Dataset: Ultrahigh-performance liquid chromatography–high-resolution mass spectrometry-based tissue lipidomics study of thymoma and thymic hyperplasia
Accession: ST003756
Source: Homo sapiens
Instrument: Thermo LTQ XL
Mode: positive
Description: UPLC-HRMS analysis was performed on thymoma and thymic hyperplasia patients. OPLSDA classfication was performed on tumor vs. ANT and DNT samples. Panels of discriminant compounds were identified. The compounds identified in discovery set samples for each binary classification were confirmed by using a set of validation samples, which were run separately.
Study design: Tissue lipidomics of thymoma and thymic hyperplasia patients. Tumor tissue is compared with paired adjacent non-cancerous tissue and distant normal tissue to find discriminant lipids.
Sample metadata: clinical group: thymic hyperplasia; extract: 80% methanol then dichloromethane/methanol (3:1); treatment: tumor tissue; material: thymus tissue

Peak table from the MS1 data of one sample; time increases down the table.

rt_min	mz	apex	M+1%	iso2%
11.97	592.564	1.1e4	39	-
11.97	788.673	7.7e3	43	25
11.98	788.587	2.5e4	44	11
11.98	788.642	2.3e4	63	19
11.98	196.792	7.3e3	-	-
11.98	637.621	5.2e3	-	-
11.98	811.636	4.8e3	65	-
11.98	788.740	3.8e3	-	-
11.98	111.055	3.5e3	-	-
12.00	838.628	1.3e4	-	-
12.00	788.551	1.1e4	48	-
12.00	198.683	5.0e3	-	-
12.00	788.725	5.0e3	57	-
12.00	798.632	4.0e3	-	-
12.00	762.643	4.0e3	-	-
12.00	788.504	3.9e3	-	-
12.00	788.491	3.6e3	-	-
12.02	789.657	1.1e4	18	-
12.02	855.613	7.3e3	-	-
12.02	807.630	4.5e3	-	-
12.02	794.728	3.2e3	-	-
12.04	770.567	4.5e3	40	-
12.04	786.608	3.6e3	-	-
12.04	734.603	3.6e3	-	-
12.04	772.629	3.4e3	-	-
12.07	785.624	5.9e3	58	-
12.07	856.616	3.9e3	-	-
12.15	785.611	4.4e3	-	-
12.16	578.584	6.7e3	57	-
12.16	958.803	5.0e3	56	-
12.18	113.107	6.9e4	-	-
12.18	730.571	5.5e3	61	-
12.18	198.685	4.7e3	-	-
12.28	123.091	5.1e3	-	-
12.31	125.070	4.7e3	-	-
12.31	594.579	4.5e3	37	-
12.33	132.101	6.9e4	-	-
12.35	104.106	2.1e4	-	-
12.35	598.574	7.9e3	-	-
12.35	182.165	6.1e3	-	-
12.35	196.790	6.0e3	-	-
12.35	643.632	5.0e3	-	-
12.35	100.075	4.6e3	-	-
12.37	840.643	7.6e3	-	-
12.39	186.043	9.8e3	-	-
12.41	1168.787	4.9e3	55	26
12.43	646.610	1.7e4	39	-
12.43	294.981	5.3e3	-	-
12.43	841.647	4.3e3	29	-
12.46	115.122	5.2e4	-	-
12.46	109.075	5.9e3	-	-
12.50	196.154	5.4e3	-	-
12.54	132.101	6.8e4	-	-
12.54	240.180	5.9e3	-	-
12.54	228.149	4.1e3	-	-
12.56	620.595	2.6e4	-	-
12.56	720.550	3.9e3	39	-
12.64	621.598	8.3e3	22	-
12.66	610.622	5.1e3	37	-
12.66	116.081	3.2e3	-	-
12.71	772.582	2.2e4	41	16
12.71	776.612	5.0e3	-	-
12.73	116.106	1.5e4	-	-
12.73	768.547	6.4e3	52	-
12.75	110.059	1.2e4	-	-
12.75	198.689	3.1e3	-	-
12.77	796.581	5.7e3	53	-
12.77	956.787	3.9e3	-	-
12.81	132.101	6.7e4	-	-
12.81	196.794	5.2e3	40	-
12.81	756.630	4.0e3	-	-
12.81	218.211	3.2e3	-	-
12.83	460.267	9.1e3	-	-
12.83	141.138	6.3e3	-	-
12.83	791.623	5.8e3	48	-
12.83	746.602	3.6e3	-	-
12.83	790.671	3.3e3	53	-
12.85	746.540	3.3e3	-	-
12.85	210.196	3.2e3	-	-
12.89	100.111	2.1e4	-	-
12.92	103.122	1.5e4	-	-
12.92	114.091	1.2e4	-	-
12.94	302.305	1.1e4	-	-
12.94	581.595	4.8e3	41	-
12.98	125.107	2.5e4	-	-
12.98	131.117	3.6e3	-	-
13.00	504.511	3.9e3	-	-
13.02	130.158	2.4e4	-	-
13.02	141.113	1.4e4	-	-
13.02	139.049	3.7e3	-	-
13.04	115.122	5.5e4	-	-
13.04	196.796	5.3e3	-	-
13.04	812.612	5.1e3	43	-
13.08	194.117	4.7e3	-	-
13.13	157.133	9.0e3	-	-
13.13	265.007	7.9e3	-	-
13.13	716.615	3.5e3	-	-
13.15	117.138	2.9e4	-	-
13.17	115.122	5.6e4	-	-
13.17	116.143	4.3e4	5	-
13.17	324.216	4.0e4	-	-
13.17	143.154	1.3e4	-	-
13.17	761.650	1.1e4	41	-
13.17	185.164	5.3e3	-	-
13.17	129.101	3.6e3	-	-
13.19	799.666	3.3e4	38	13
13.23	132.101	6.5e4	-	-
13.23	146.173	4.1e3	-	-
13.23	607.611	3.8e3	56	-
13.23	804.667	3.8e3	-	-
13.31	813.681	1.0e4	52	15
13.31	198.683	3.4e3	-	-
13.31	173.201	3.1e3	-	-
13.34	831.691	2.4e4	50	13
13.34	196.790	4.6e3	-	-
13.36	759.190	5.7e3	-	-
13.40	764.211	5.8e3	34	-
13.42	196.793	6.0e3	-	-
13.44	102.128	6.1e3	-	-
13.44	760.176	3.5e3	58	-
13.46	759.190	1.2e4	55	39
13.46	761.247	5.3e3	-	-
13.46	273.493	4.0e3	-	-
13.46	759.277	3.5e3	-	-
13.47	809.228	4.8e3	52	43
13.49	814.281	1.3e4	65	43
13.49	189.558	3.1e3	-	-
13.51	773.650	4.9e4	36	11
13.51	759.287	4.0e3	41	-
13.51	198.681	3.9e3	-	-
13.51	406.915	3.5e3	-	-
13.51	759.172	3.5e3	-	-
13.51	759.149	3.1e3	-	-
13.53	758.271	4.3e3	-	-
13.55	787.273	3.4e3	-	-
13.57	759.259	8.7e3	-	-
13.57	196.787	6.0e3	-	-
13.57	272.937	3.8e3	-	-
13.57	766.651	3.2e3	41	-
13.58	762.236	4.5e3	-	-
13.60	803.631	4.0e3	-	-
13.64	487.038	4.0e3	-	-
13.66	805.675	6.3e3	41	-
13.66	825.679	3.1e3	54	-
13.68	802.628	6.6e3	-	-
13.70	198.683	3.8e3	-	-
13.79	850.664	5.6e3	53	-
13.79	819.589	3.9e3	-	-
13.79	830.682	3.3e3	-	-
13.81	614.570	1.9e4	32	-
13.81	374.361	5.3e3	-	-
13.83	748.620	6.8e4	32	7
13.83	530.345	2.1e4	-	-
13.87	844.684	2.2e4	39	-
13.87	586.537	6.2e3	-	-
13.89	690.601	4.5e4	35	8
13.90	330.336	3.0e4	-	-
13.90	763.600	7.1e3	-	-
13.90	402.392	3.6e3	-	-
13.92	662.570	4.5e4	30	6
13.92	358.367	2.7e4	17	-
13.92	792.668	2.3e4	39	14
13.92	782.602	1.2e4	58	-
13.92	764.636	9.7e3	-	-
13.92	824.649	8.0e3	62	-
13.96	762.597	1.6e4	-	-
13.96	617.509	9.3e3	35	-
13.96	818.587	8.8e3	-	-
13.96	665.490	5.2e3	-	-
13.96	356.351	3.5e3	-	-
13.98	480.306	3.8e3	-	-
14.00	531.348	5.8e3	-	-
14.00	765.640	5.3e3	-	-
14.01	818.683	2.4e4	60	13
14.01	876.680	1.2e4	54	17
14.01	790.652	1.1e4	46	-
14.01	844.602	4.5e3	65	-
14.01	668.652	3.3e3	58	-
14.03	922.767	6.9e3	82	25
14.03	850.711	3.9e3	63	-
14.05	643.524	1.3e4	44	-
14.05	1134.784	6.3e3	55	-
14.05	691.506	5.4e3	42	-
14.05	457.434	3.2e3	-	-
14.09	730.571	1.0e4	42	-
14.09	951.801	5.4e3	-	-
14.09	659.498	4.4e3	-	-
14.10	437.344	2.1e4	-	-
14.10	948.783	1.9e4	61	-
14.10	634.611	6.9e3	-	-
14.10	378.999	5.7e3	-	-
14.12	828.689	2.0e4	50	11
14.12	976.813	1.2e4	64	27
14.12	431.382	3.4e3	-	-
14.14	826.665	5.3e3	-	-
14.16	623.643	4.3e4	31	6
14.16	464.371	5.1e3	35	-
14.18	1108.767	1.2e4	66	26
14.18	416.371	6.2e3	-	-
14.18	614.595	4.0e3	-	-
